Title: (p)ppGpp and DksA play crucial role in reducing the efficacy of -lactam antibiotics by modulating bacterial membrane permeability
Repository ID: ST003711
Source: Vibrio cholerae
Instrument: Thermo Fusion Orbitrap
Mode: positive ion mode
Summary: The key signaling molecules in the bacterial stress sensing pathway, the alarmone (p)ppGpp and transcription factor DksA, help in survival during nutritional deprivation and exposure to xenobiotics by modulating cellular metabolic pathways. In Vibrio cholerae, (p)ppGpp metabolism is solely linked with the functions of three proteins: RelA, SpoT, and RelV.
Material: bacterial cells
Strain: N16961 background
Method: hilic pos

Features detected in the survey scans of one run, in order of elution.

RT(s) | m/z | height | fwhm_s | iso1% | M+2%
179 | 452.9712 | 3.0e4 | 7 | - | -
179 | 573.8174 | 2.9e4 | 9 | - | -
179 | 411.9757 | 2.5e4 | 7 | - | -
179 | 559.8405 | 2.3e4 | 7 | - | -
179 | 503.8797 | 2.2e4 | 7 | - | -
179 | 557.8433 | 2.0e4 | 9 | - | -
179 | 633.7730 | 2.0e4 | 7 | - | -
179 | 649.7472 | 1.9e4 | 7 | - | -
179 | 577.8119 | 1.6e4 | 7 | - | -
179 | 647.7497 | 1.3e4 | 7 | - | -
179 | 723.6796 | 1.3e4 | 7 | - | -
179 | 707.7054 | 1.3e4 | 7 | - | -
179 | 631.7756 | 1.1e4 | 7 | - | -
179 | 635.7703 | 1.1e4 | 7 | - | -
179 | 725.6768 | 1.1e4 | 7 | - | -
181 | 162.0583 | 2.4e4 | 7 | - | -
181 | 318.1912 | 1.2e4 | 150 | - | -
181 | 783.6351 | 1.0e4 | 7 | - | -
181 | 756.9227 | 7.3e3 | 34 | - | -
183 | 328.2231 | 4.4e4 | 16 | 19 | -
183 | 341.2912 | 2.6e4 | 7 | - | -
183 | 127.0727 | 2.2e4 | 16 | - | -
183 | 397.1834 | 1.7e4 | 12 | - | -
183 | 794.7875 | 1.5e4 | 37 | - | -
183 | 286.0688 | 1.4e4 | 7 | - | -
183 | 836.6462 | 1.1e4 | 35 | - | -
183 | 903.4285 | 1.1e4 | 32 | - | -
183 | 114.0549 | 1.0e4 | 18 | - | -
183 | 361.9810 | 8.0e3 | 7 | - | -
183 | 349.7332 | 5.7e3 | 21 | - | -
184 | 377.1456 | 6.1e4 | 25 | 20 | -
184 | 298.1146 | 4.7e4 | 21 | 15 | -
184 | 171.0279 | 3.7e4 | 18 | - | -
184 | 392.2181 | 3.4e4 | 12 | 35 | -
184 | 170.1036 | 2.7e4 | 16 | - | -
184 | 287.7798 | 2.6e4 | 23 | - | -
184 | 155.0540 | 2.2e4 | 16 | - | -
184 | 415.1015 | 1.3e4 | 21 | - | -
184 | 443.2864 | 1.1e4 | 14 | - | -
184 | 409.1580 | 9.0e3 | 14 | - | -
184 | 133.0721 | 8.0e3 | 11 | - | -
186 | 134.0325 | 5.6e4 | 18 | - | -
186 | 224.0908 | 4.2e4 | 16 | - | -
186 | 203.1390 | 3.5e4 | 5 | - | -
186 | 389.2395 | 3.4e4 | 9 | - | -
186 | 112.0359 | 1.0e4 | 14 | - | -
186 | 558.4884 | 8.4e3 | 18 | - | -
188 | 304.1867 | 4.4e4 | 11 | - | -
188 | 231.1704 | 3.6e4 | 7 | - | -
188 | 364.1867 | 3.2e4 | 9 | - | -
188 | 236.9152 | 9.2e3 | 19 | - | -
188 | 236.1572 | 8.0e3 | 12 | - | -
190 | 211.1077 | 3.7e4 | 7 | - | -
190 | 334.1973 | 3.5e4 | 7 | - | -
190 | 274.1761 | 3.4e4 | 9 | - | -
190 | 399.2602 | 2.2e4 | 9 | - | -
190 | 429.2708 | 1.6e4 | 9 | - | -
190 | 314.2075 | 1.4e4 | 9 | - | -
190 | 460.2766 | 1.3e4 | 11 | - | -
190 | 477.3091 | 1.2e4 | 11 | - | -
190 | 171.9884 | 9.4e3 | 16 | - | -
192 | 441.3324 | 7.8e4 | 11 | 25 | -
192 | 263.1390 | 6.6e4 | 7 | - | -
192 | 186.2216 | 5.8e4 | 7 | - | -
192 | 150.1125 | 4.8e4 | 7 | - | -
192 | 446.2608 | 4.2e4 | 7 | - | -
192 | 113.0477 | 3.9e4 | 16 | - | -
192 | 260.1605 | 2.9e4 | 7 | - | -
192 | 328.1269 | 2.3e4 | 7 | - | -
192 | 254.9668 | 2.2e4 | 11 | - | -
192 | 95.0241 | 2.2e4 | 21 | - | -
192 | 261.0497 | 2.2e4 | 12 | - | -
192 | 187.9623 | 2.2e4 | 14 | - | -
192 | 383.1692 | 2.2e4 | 5 | - | -
192 | 457.2478 | 1.3e4 | 9 | - | -
192 | 505.1835 | 1.2e4 | 163 | - | -
192 | 331.1976 | 1.2e4 | 16 | - | -
192 | 328.8993 | 1.0e4 | 11 | - | -
192 | 430.2661 | 8.7e3 | 7 | - | -
192 | 227.2230 | 7.9e3 | 37 | - | -
192 | 176.8753 | 6.8e3 | 14 | - | -
192 | 792.7899 | 5.9e3 | 18 | - | -
193 | 262.9484 | 8.6e4 | 7 | - | -
193 | 402.2123 | 6.4e4 | 9 | - | -
193 | 187.0366 | 5.7e4 | 5 | - | -
193 | 192.1746 | 3.8e4 | 7 | - | -
193 | 336.0705 | 3.7e4 | 21 | - | -
193 | 246.9744 | 2.1e4 | 5 | - | -
193 | 330.2023 | 1.8e4 | 7 | - | -
193 | 245.0757 | 1.1e4 | 14 | - | -
193 | 564.3380 | 9.7e3 | 149 | - | -
193 | 252.1806 | 8.7e3 | 115 | - | -
193 | 298.0968 | 8.6e3 | 23 | - | -
193 | 255.2431 | 7.5e3 | 37 | - | -
193 | 99.0805 | 7.5e3 | 69 | - | -
193 | 238.9928 | 7.2e3 | 9 | - | -
193 | 286.2378 | 6.8e3 | 30 | - | -
195 | 484.2542 | 5.5e4 | 170 | 31 | -
195 | 139.9147 | 3.8e4 | 25 | - | -
195 | 304.2998 | 2.5e4 | 14 | - | -
